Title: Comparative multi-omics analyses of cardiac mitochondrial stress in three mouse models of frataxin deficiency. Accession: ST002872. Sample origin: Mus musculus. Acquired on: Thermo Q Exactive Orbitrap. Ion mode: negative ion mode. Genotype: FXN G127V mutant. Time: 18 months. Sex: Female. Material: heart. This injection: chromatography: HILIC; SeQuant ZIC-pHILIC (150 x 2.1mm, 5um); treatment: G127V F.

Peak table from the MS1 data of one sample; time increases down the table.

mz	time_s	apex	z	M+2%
292.019	734	1.5e4	-	-
112.048	734	1.5e4	-	-
421.064	735	9.3e4	-	-
120.981	735	5.0e4	-	-
307.997	735	3.0e4	-	-
149.989	735	2.8e4	-	-
305.029	735	2.2e4	-	-
384.078	735	2.1e4	-	-
109.000	735	2.1e4	-	-
116.043	735	1.8e4	-	-
145.041	735	1.5e4	-	-
218.030	737	1.2e5	-	-
443.046	737	3.7e4	-	-
613.139	738	1.0e5	1	-
515.055	738	4.0e4	-	-
454.063	738	3.3e4	-	-
314.013	738	3.0e4	-	-
373.029	738	2.9e4	-	-
83.014	738	2.8e4	-	-
637.058	738	2.7e4	-	-
294.083	738	2.5e4	-	-
130.998	738	2.3e4	-	-
115.023	738	2.1e4	-	-
192.990	738	2.0e4	-	-
466.110	738	1.9e4	-	-
239.140	738	1.9e4	-	-
241.030	738	1.8e4	-	-
250.145	738	1.4e4	-	-
325.014	739	3.5e4	-	-
533.066	739	1.7e4	-	-
112.048	739	1.2e4	-	-
85.029	740	1.1e5	-	-
154.087	740	5.2e4	-	-
325.031	740	3.7e4	-	-
277.057	740	2.2e4	-	-
165.056	740	1.7e4	-	-
161.010	740	1.6e4	-	-
181.091	740	1.5e4	-	-
165.040	742	9.5e4	-	-
99.006	742	8.4e4	-	-
